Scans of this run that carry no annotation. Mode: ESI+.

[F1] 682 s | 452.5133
180.9794 5
182.9010 6
184.8895 5
228.2658 5
239.1513 6
256.9189 6
259.0441 5
298.9214 6
371.1589 5
385.1882 6
387.1736 5
442.0526 5
449.2814 5
452.5189 100

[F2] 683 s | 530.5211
109.0163 7
158.9830 8
203.2051 8
226.9506 39
269.2495 11
270.2397 9
283.2669 9
325.2749 7
360.3717 7
362.9598 9
449.2228 7
526.6030 7
528.5507 20
530.5249 100

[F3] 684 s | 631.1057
127.9697 9
156.9948 8
158.9642 39
200.9537 9
207.0951 8
216.9359 11
226.9527 100
362.9258 58
429.9718 11
430.9133 71
498.9010 35
530.5266 12
566.8818 14
628.9236 8

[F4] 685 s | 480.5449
107.9656 7
121.0567 7
248.2300 8
256.2690 8
260.1054 8
267.1511 7
271.3070 7
371.1555 7
377.3216 8
400.1903 7
441.2951 9
442.3000 8
478.5288 11
480.5485 100

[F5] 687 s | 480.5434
99.1139 69
140.9576 62
158.9652 74
256.2623 71
256.3005 91
276.9563 71
284.2888 83
320.8651 72
343.1325 78
369.1797 66
468.4598 64
477.3763 74
477.4889 100
478.4987 64

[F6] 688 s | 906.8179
97.0626 10
158.9636 15
226.9538 100
283.2655 13
362.9246 32
402.3739 12
430.9119 24
498.9048 25
522.6004 9
542.7898 13
566.8895 16
634.8803 19
702.8709 16
770.8477 17

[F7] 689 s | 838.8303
158.9662 33
226.9517 100
227.9596 15
294.9355 12
362.9270 17
430.9136 43
431.9217 11
498.9023 31
566.8891 33
634.8774 19
634.9590 11
702.8623 44
703.8708 9
770.8487 23

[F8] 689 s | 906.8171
158.9667 32
226.9525 100
227.9591 9
362.9266 13
363.9361 12
430.9197 21
498.9011 19
524.8304 7
566.8970 8
634.8766 15
636.8657 7
702.8609 23
770.8579 21
838.8444 8

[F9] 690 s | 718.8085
107.9676 11
148.9994 11
158.9657 29
226.9512 28
277.0725 11
311.2058 11
357.1499 14
379.1402 12
650.4442 18
684.4342 11
686.4345 11
715.4741 11
715.5541 19
718.8146 100

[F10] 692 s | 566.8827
158.9628 32
176.9787 7
226.9523 100
294.9409 19
295.9438 9
362.9261 69
363.9216 7
430.9136 31
431.9147 9
452.3654 7
469.3235 9
498.8987 17
510.5564 8
530.5273 10

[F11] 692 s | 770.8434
158.9642 22
177.1164 8
226.9511 100
227.9612 8
294.9362 11
362.9315 36
430.9149 22
431.8795 7
498.9024 42
566.8855 12
569.8898 8
634.8790 13
702.8583 13
767.7142 8

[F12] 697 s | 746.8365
158.9637 8
226.9501 22
235.1358 8
336.2234 7
495.5741 6
605.4033 7
693.3420 10
694.3651 8
695.3597 7
709.3809 100
710.3889 36
711.3781 19
714.9882 6
746.8450 18

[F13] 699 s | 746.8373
158.9610 22
200.9554 10
226.9510 8
234.1714 7
257.1709 8
489.3544 9
494.5663 7
608.8801 9
677.4448 8
709.3816 100
710.3812 49
711.3798 17
744.8321 13
746.8475 19

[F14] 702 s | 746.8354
200.9505 17
226.9534 19
269.1050 13
304.9297 14
337.2162 14
693.3647 13
709.3788 100
710.3820 37
711.3774 20
729.8973 15
743.5930 13
743.8299 14
744.8325 19
746.8434 51

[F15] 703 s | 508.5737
215.1042 3
226.9470 4
256.2634 2
257.2620 2
284.2960 6
285.2940 3
354.3631 2
371.1652 3
439.1429 3
469.3262 4
478.5587 2
505.5102 3
506.5626 4
508.5792 100

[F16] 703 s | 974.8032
158.9663 21
226.9511 100
362.9270 47
430.9113 40
466.5305 27
467.5381 13
494.5597 28
495.5690 12
498.8955 23
566.8873 25
634.8737 14
702.8571 28
770.8586 22
838.8555 14

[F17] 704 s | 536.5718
172.8654 6
226.2526 6
254.2852 6
284.2916 15
321.0497 6
487.0497 6
492.5453 7
521.5429 12
533.3177 9
533.3324 8
533.3491 10
534.4670 9
534.5526 9
536.5775 100

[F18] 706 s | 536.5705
129.9874 7
190.8728 8
267.0921 7
269.2915 7
284.2941 23
322.9711 7
336.9218 15
390.3872 7
418.9974 7
493.5576 7
533.3652 7
534.5509 14
534.8594 7
536.5746 100

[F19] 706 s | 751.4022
226.9517 19
294.9339 14
362.9192 14
367.1104 12
430.9102 13
678.9421 11
693.3386 15
709.3769 100
710.3860 57
711.3812 75
712.3815 18
713.3870 17
747.8455 26
749.4970 18

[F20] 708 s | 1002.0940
226.9510 33
270.9724 8
273.1844 8
319.0071 8
362.9287 10
494.5687 16
522.5945 100
523.5997 49
524.6022 11
634.8704 12
702.8551 8
794.8467 8
883.5859 8
999.8269 8

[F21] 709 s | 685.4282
107.9653 9
134.0842 8
140.9740 9
226.9530 25
289.2110 8
320.8968 11
362.9514 11
381.9495 13
446.2789 11
472.9141 11
507.8350 9
515.8825 9
683.4360 12
685.4321 100

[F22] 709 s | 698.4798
158.9677 16
200.9544 11
226.9508 100
294.9436 15
311.2977 15
319.7075 15
362.9281 17
408.2780 13
430.9168 57
498.9033 13
526.8641 14
566.8914 30
634.8600 15
698.4848 48

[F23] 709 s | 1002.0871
158.9640 19
226.9529 18
294.9434 7
362.9236 6
430.9170 12
466.5345 9
494.5644 14
495.5607 9
522.5963 100
523.5959 44
524.6013 9
702.8552 8
770.8538 10
872.8366 9

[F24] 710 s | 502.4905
135.0533 2
159.9622 2
160.9653 2
226.9517 11
227.9553 2
228.9559 3
252.8672 2
268.9741 3
302.3115 3
320.8575 2
388.8558 2
500.2829 3
500.5137 5
502.4940 100

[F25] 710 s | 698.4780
158.9649 31
226.9498 100
284.9190 9
311.2939 9
356.9299 10
362.9241 11
430.9144 32
447.3588 9
498.9097 26
566.8900 24
634.8575 9
661.8884 11
694.9495 10
695.4584 10

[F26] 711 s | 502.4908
151.0943 2
157.0834 2
158.9606 2
194.1236 2
226.9520 8
227.9536 4
230.9294 2
320.8618 2
343.1967 3
363.9276 2
375.1807 2
435.0541 2
500.5129 7
502.4951 100

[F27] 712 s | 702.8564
158.9628 31
226.9500 100
227.9528 8
352.8957 7
362.9234 21
406.8820 5
430.9115 73
431.9193 14
441.3014 6
497.4080 6
498.8991 17
566.8862 13
636.4343 8
700.5008 14

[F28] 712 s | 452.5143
178.9897 7
180.9970 7
186.8795 7
242.2955 7
252.2664 8
282.3213 8
320.8524 6
321.1554 8
356.3464 8
372.3458 7
389.1752 9
413.1994 7
413.2620 7
452.5175 100

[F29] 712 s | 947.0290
226.9508 15
247.0603 6
270.9839 6
356.0761 6
388.8965 5
427.2459 6
430.9135 7
466.5321 100
467.5339 28
468.5355 14
513.4030 5
565.2815 6
943.7224 6
943.7963 6

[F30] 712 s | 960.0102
158.9592 12
226.9500 19
242.9261 9
294.9386 13
336.9309 11
352.8939 10
362.9217 11
438.2138 9
480.5099 100
481.5118 36
482.5195 13
506.8643 10
957.7075 11
958.1754 10

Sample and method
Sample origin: Cyanobacteria
Instrument: maXis
Preparation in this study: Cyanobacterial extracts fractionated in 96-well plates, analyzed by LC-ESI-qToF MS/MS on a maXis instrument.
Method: LC-ESI-qToF MS/MS, maXis
Data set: Cyanobacteria
Accession: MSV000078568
